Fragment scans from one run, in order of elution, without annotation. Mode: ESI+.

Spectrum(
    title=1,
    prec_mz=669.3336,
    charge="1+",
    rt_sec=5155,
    mz_values=np.array([652.2706,650.7416,585.3901,552.4524,550.7839,534.2544,436.0506,339.9914,295.2453,277.2772]),
    intensity_values=np.array([1000,133,36,151,81,34,86,280,874,162])
)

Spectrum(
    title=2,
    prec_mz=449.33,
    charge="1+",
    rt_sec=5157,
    mz_values=np.array([309.1829,308.1886,307.2285,291.1893,290.1618,289.1547,143.1140,142.1726,141.1479,99.0695]),
    intensity_values=np.array([372,256,137,938,852,279,141,753,1000,261])
)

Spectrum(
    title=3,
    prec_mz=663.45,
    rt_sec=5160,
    mz_values=np.array([646.7506,608.0131,607.3768,551.3205]),
    intensity_values=np.array([56,26,1000,185])
)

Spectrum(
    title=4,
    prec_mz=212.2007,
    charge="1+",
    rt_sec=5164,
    mz_values=np.array([195.2084,194.2445,180.1994,176.0933,170.2224,152.1668,150.1983,138.1633,127.1532,72.0984]),
    intensity_values=np.array([293,768,220,348,180,714,205,242,190,1000])
)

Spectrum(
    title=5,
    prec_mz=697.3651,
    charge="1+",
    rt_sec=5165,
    mz_values=np.array([680.3428,678.8622,638.9601,611.9080,580.7842,550.6176,397.0692,340.0741,312.6753,311.3158]),
    intensity_values=np.array([1000,106,49,51,214,50,73,298,66,93])
)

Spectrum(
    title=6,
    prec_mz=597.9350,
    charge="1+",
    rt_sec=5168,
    mz_values=np.array([581.5693,580.6487,579.6837,564.4263,562.2053,540.5777,538.1005,519.7694,513.2361,424.9900]),
    intensity_values=np.array([600,850,451,156,201,288,1000,156,553,215])
)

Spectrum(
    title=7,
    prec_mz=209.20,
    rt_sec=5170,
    mz_values=np.array([191.1099,167.0811,149.0405]),
    intensity_values=np.array([1000,532,1000])
)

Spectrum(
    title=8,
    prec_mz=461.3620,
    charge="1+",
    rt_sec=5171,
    mz_values=np.array([321.2636,307.2694,303.0458,289.1853,155.1201,141.1053,113.1335,99.0337,85.0705,83.1183]),
    intensity_values=np.array([417,467,911,1000,687,883,87,439,459,85])
)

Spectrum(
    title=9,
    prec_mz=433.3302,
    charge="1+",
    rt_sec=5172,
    mz_values=np.array([415.4572,307.1383,293.1481,289.1182,275.1272,149.0457,141.1269,127.0890,99.1325,85.0604]),
    intensity_values=np.array([98,273,330,832,1000,181,760,626,241,469])
)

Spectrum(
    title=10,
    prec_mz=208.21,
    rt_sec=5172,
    mz_values=np.array([208.2059,208.1694,208.1368,207.1941]),
    intensity_values=np.array([1000,226,7,11])
)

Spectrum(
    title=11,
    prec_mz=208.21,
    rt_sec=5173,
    mz_values=np.array([169.8922,168.1161,167.1604,166.1122,162.9548,149.0868,148.1888,139.0132,110.1022,98.0629]),
    intensity_values=np.array([337,364,874,261,633,749,1000,941,610,593])
)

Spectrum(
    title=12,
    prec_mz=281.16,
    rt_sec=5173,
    mz_values=np.array([272.9890,198.1124,167.8175,151.0286,150.0270,149.0234,122.0643,121.9853,114.0698,93.1278]),
    intensity_values=np.array([133,110,120,715,1000,556,111,112,117,123])
)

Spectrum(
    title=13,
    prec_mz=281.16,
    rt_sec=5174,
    mz_values=np.array([264.2286,263.2166,245.2227,223.1715,207.0887,206.1028,205.0341,151.0929,150.1078,149.1116]),
    intensity_values=np.array([76,119,27,25,1000,424,254,138,91,73])
)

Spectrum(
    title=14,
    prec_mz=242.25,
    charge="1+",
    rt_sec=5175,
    mz_values=np.array([225.1698,224.2129,200.0851,184.1716,183.0181,182.0621,159.0690]),
    intensity_values=np.array([81,95,54,1000,425,623,23])
)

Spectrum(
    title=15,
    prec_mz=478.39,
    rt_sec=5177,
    mz_values=np.array([419.8524,418.8569,360.8389,322.9141,304.9044,167.9931,103.1306,102.1274]),
    intensity_values=np.array([1000,52,283,208,196,45,22,97])
)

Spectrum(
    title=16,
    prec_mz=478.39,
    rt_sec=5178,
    mz_values=np.array([461.3340,460.3361,447.3047,442.3676,436.1394,433.4377,420.1041,419.1877,418.1850,394.1573]),
    intensity_values=np.array([1000,784,148,136,200,164,265,396,136,232])
)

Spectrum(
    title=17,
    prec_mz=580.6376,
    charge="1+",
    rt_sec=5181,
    mz_values=np.array([563.6150,562.6542,525.2526,352.4168,312.3286,302.1430,300.9980,297.3401,296.2926,268.2784]),
    intensity_values=np.array([611,1000,71,123,61,207,255,61,176,77])
)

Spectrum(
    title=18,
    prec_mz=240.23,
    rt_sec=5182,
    mz_values=np.array([223.2285,222.1879,194.2310,183.0857,182.1445,181.2090,180.1291,164.1501,123.1328,72.0834]),
    intensity_values=np.array([408,727,736,252,913,906,1000,280,239,329])
)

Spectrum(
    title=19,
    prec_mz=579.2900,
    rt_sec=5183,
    mz_values=np.array([562.6951,301.1296]),
    intensity_values=np.array([189,1000])
)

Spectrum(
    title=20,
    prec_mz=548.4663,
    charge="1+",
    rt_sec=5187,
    mz_values=np.array([540.0092,532.3634,531.5699,530.6251,490.4248,489.1707,487.3599,409.3899,408.2638,270.3383]),
    intensity_values=np.array([160,172,853,1000,421,299,147,177,155,214])
)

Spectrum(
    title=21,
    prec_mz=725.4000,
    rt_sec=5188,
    mz_values=np.array([708.3300,707.5007,666.4404,627.6210,608.7134,569.4387,364.2373,351.3219,340.1058,333.2905]),
    intensity_values=np.array([624,423,404,179,730,88,111,1000,155,229])
)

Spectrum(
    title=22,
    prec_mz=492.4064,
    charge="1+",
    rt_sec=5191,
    mz_values=np.array([475.4279,474.5013,449.0482,448.2914,447.4795,446.0678,433.4254,432.3868,360.2683,270.3007]),
    intensity_values=np.array([1000,959,229,347,834,184,247,439,215,652])
)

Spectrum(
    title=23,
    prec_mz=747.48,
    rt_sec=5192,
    mz_values=np.array([730.6871,729.8419,725.6113,606.7072,469.3546,301.1003,184.0898]),
    intensity_values=np.array([36,32,21,77,1000,198,28])
)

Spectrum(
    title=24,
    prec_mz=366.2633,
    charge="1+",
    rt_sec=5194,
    mz_values=np.array([366.2609,321.2984,209.0641,197.0595,192.7794,184.0184,159.9890,158.0963,109.0155,91.0839]),
    intensity_values=np.array([258,167,150,1000,161,165,142,128,132,119])
)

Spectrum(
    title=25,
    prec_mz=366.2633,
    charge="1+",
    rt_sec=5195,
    mz_values=np.array([349.2029,348.2745,339.8876,331.3499,325.1395,324.0370,311.1236,309.1627,306.2330,296.3402]),
    intensity_values=np.array([1000,573,237,631,271,295,391,962,294,251])
)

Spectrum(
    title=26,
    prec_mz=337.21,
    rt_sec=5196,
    mz_values=np.array([328.9830,320.2693,319.3354,309.3209,287.3321,278.7100,277.2883,239.8246,238.7882,181.1426]),
    intensity_values=np.array([164,891,1000,128,148,103,132,102,237,174])
)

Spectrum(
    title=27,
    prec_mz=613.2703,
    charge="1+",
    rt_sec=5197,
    mz_values=np.array([597.0457,596.2768,595.5261,594.4432,550.9158,528.3722,356.9960,356.1621,340.0548,256.3158]),
    intensity_values=np.array([42,1000,226,40,46,88,48,132,240,42])
)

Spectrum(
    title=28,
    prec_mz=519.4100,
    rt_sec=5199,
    mz_values=np.array([503.1695,502.4914,476.2217,461.3950,443.4205,434.1740,383.3891,309.3383,295.1200,183.1210]),
    intensity_values=np.array([538,711,533,1000,558,960,596,382,424,434])
)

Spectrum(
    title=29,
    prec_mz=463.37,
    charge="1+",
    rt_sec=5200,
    mz_values=np.array([446.1413,445.3637,436.2666,405.4129,403.2415,376.2670,290.2397,179.0425,141.1527,99.1335]),
    intensity_values=np.array([1000,537,240,509,353,443,300,278,422,302])
)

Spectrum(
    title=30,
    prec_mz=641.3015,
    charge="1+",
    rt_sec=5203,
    mz_values=np.array([624.1329,622.6531,585.3793,581.1651,340.0388,267.1740]),
    intensity_values=np.array([1000,89,24,26,192,521])
)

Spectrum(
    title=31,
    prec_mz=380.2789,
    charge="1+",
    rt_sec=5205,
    mz_values=np.array([363.2534,362.2583,334.9846,324.2653,322.1568,320.2751,294.9522,243.8602,210.1010,107.9581]),
    intensity_values=np.array([1000,686,407,442,295,440,433,241,188,430])
)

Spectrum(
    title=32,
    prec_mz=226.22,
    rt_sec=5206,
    mz_values=np.array([209.1967,208.2464,193.1445,185.0544,180.2201,168.1656,167.1365,165.9227,141.1870,72.0356]),
    intensity_values=np.array([629,929,180,150,1000,251,208,666,411,499])
)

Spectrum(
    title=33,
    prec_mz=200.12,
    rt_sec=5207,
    mz_values=np.array([183.1097,182.1742,164.0764,158.9935,154.0929,140.0882,113.9499,103.0509,88.0869,84.0984]),
    intensity_values=np.array([960,716,60,673,580,1000,42,26,81,62])
)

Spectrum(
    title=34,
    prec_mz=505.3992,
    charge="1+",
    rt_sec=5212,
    mz_values=np.array([497.1667,488.3347,487.5596,446.4537,445.5459,408.2828,393.3937,369.2828,306.0975,250.3107]),
    intensity_values=np.array([1000,393,387,136,146,194,128,154,148,129])
)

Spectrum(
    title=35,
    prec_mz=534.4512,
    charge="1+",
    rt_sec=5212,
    mz_values=np.array([492.8748,475.8745,474.8717,431.8572,415.8603,347.9211,302.9076,300.9106,296.3308,288.9084]),
    intensity_values=np.array([169,285,1000,102,537,145,83,170,133,178])
)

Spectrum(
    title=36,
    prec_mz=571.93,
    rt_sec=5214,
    mz_values=np.array([564.2859,563.0659,555.3041,554.4365,553.4913,513.5323,511.5180,432.2156,431.1169,411.4601]),
    intensity_values=np.array([137,1000,271,496,499,193,190,136,495,158])
)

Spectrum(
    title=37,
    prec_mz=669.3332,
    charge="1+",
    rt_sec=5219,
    mz_values=np.array([652.5371,651.8726,650.4715,552.7392,550.8832,436.0996,339.9791,311.3075,295.3430,277.3150]),
    intensity_values=np.array([772,690,104,171,97,92,458,122,1000,173])
)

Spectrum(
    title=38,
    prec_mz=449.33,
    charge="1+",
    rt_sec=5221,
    mz_values=np.array([309.2900,308.2302,307.1277,291.2291,290.1810,289.2941,150.0500,149.1680,142.1616,141.1270]),
    intensity_values=np.array([357,245,50,1000,828,395,46,41,919,987])
)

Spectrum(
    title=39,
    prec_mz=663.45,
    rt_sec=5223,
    mz_values=np.array([663.4536,607.3911,551.3286,495.2654,439.2027]),
    intensity_values=np.array([124,543,1000,650,49])
)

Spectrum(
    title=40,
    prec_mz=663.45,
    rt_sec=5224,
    mz_values=np.array([646.7163,608.1197,607.3864,551.2936]),
    intensity_values=np.array([66,22,1000,182])
)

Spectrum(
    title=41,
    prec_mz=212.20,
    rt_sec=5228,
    mz_values=np.array([195.2205,194.1991,183.2177,180.1508,166.1743,152.1557,141.1047,138.1791,126.1705,58.0492]),
    intensity_values=np.array([322,580,215,106,218,715,1000,142,158,484])
)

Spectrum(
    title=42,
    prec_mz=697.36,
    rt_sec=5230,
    mz_values=np.array([680.2487,678.7800,639.7019,612.8348,580.7570,566.5945,423.3820,340.2267,323.3543,311.3011]),
    intensity_values=np.array([979,108,42,72,278,79,38,184,1000,141])
)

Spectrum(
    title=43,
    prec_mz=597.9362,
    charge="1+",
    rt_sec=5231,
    mz_values=np.array([581.4919,580.7454,579.6288,540.4908,537.9397,513.1052,469.3393,453.4809,378.2686,297.1376]),
    intensity_values=np.array([629,1000,660,458,449,256,358,343,199,221])
)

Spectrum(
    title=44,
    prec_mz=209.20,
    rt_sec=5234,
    mz_values=np.array([191.0305,167.0506,149.0447,139.1588]),
    intensity_values=np.array([815,477,1000,50])
)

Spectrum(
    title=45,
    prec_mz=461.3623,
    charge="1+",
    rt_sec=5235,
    mz_values=np.array([443.5050,321.2661,307.1888,303.1046,289.0380,167.1302,155.1187,149.0205,141.1396,113.1039]),
    intensity_values=np.array([59,342,412,958,1000,43,629,154,892,77])
)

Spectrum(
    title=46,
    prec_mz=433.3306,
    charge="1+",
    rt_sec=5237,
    mz_values=np.array([415.3566,307.2132,293.2043,289.0686,275.0822,149.0573,141.0831,127.0638,99.1331,85.0778]),
    intensity_values=np.array([110,310,394,878,1000,183,711,702,217,467])
)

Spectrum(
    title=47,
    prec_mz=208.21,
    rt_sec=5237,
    mz_values=np.array([208.2061,208.1696,208.1365]),
    intensity_values=np.array([1000,224,7])
)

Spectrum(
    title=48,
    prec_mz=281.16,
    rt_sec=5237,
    mz_values=np.array([281.1641,160.8790,151.0287,150.0269,149.0232,145.1027,112.0655]),
    intensity_values=np.array([310,117,879,1000,725,123,130])
)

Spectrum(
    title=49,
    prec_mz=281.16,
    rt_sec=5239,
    mz_values=np.array([264.2245,263.2871,245.2448,221.2490,207.0515,206.0856,205.0580,150.9918,150.0931,149.1220]),
    intensity_values=np.array([38,85,41,36,1000,405,196,164,125,75])
)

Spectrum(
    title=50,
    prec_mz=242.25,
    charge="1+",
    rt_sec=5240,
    mz_values=np.array([225.2362,224.2735,200.1446,185.0585,184.1957,183.0851,182.1183,178.2232,156.1868,86.1114]),
    intensity_values=np.array([70,138,80,59,1000,219,592,41,43,37])
)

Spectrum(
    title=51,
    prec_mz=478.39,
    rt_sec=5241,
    mz_values=np.array([419.8527,418.8593,360.8393,322.9146,304.9043,263.9014,167.9934,102.1276]),
    intensity_values=np.array([1000,58,252,217,203,30,42,103])
)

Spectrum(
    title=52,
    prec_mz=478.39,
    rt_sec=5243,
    mz_values=np.array([461.2724,460.4147,451.5027,436.7635,433.1924,421.1764,420.0632,419.1352,418.0538,392.1882]),
    intensity_values=np.array([640,1000,231,180,170,301,358,826,220,179])
)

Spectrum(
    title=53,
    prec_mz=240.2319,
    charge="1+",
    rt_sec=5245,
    mz_values=np.array([223.2220,222.2641,194.1684,182.0246,181.0422,180.1282,164.1754,154.1773,151.9819,141.0880]),
    intensity_values=np.array([521,1000,856,938,956,549,430,327,318,181])
)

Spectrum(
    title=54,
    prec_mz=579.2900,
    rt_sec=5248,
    mz_values=np.array([562.6595,301.1326]),
    intensity_values=np.array([182,1000])
)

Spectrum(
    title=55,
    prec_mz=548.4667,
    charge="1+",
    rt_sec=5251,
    mz_values=np.array([532.3430,531.4341,530.4375,518.4480,490.3031,489.1619,488.2796,463.3917,417.9899,311.3210]),
    intensity_values=np.array([149,1000,694,184,388,225,175,337,162,191])
)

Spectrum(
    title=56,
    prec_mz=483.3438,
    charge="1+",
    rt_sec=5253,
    mz_values=np.array([466.4601,465.3908,426.0576,425.1008,422.8433,353.4082,343.1103,329.2076,227.0865,171.0589]),
    intensity_values=np.array([1000,290,188,226,300,172,221,618,180,193])
)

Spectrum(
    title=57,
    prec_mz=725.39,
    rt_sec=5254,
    mz_values=np.array([708.6029,707.9699,706.9747,667.6513,666.6478,627.7629,608.7921,351.4116,340.1133,333.3602]),
    intensity_values=np.array([620,248,321,149,357,165,448,1000,142,323])
)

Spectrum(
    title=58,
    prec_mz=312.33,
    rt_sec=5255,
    mz_values=np.array([295.3213,294.1942,255.1679,253.2349,250.2822,235.8990,228.1354,227.0093,198.2379,177.1204]),
    intensity_values=np.array([1000,959,145,421,125,113,116,478,138,123])
)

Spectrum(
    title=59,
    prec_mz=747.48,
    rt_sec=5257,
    mz_values=np.array([730.6644,729.7909,606.8209,469.3385,301.1627,184.0926]),
    intensity_values=np.array([23,36,30,1000,183,29])
)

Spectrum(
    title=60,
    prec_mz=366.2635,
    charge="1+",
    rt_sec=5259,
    mz_values=np.array([349.3617,348.3259,331.3777,324.3821,321.3030,310.7138,309.1248,252.0445,222.2405,123.1025]),
    intensity_values=np.array([1000,932,295,398,179,177,309,284,184,321])
)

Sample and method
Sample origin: Homo sapiens
Instrument: LTQ Orbitrap Velos
Preparation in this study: MPLEx chloroform/methanol extraction, lipid (organic) phase analysed by LC-MS/MS on LTQ Orbitrap Velos, HSS T3 column, positive mode.
Extract: MPLEx chloroform phase (lipids)
Treatment: icMERS-CoV infection
Method: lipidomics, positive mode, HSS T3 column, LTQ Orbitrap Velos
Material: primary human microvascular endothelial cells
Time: 48 h
Data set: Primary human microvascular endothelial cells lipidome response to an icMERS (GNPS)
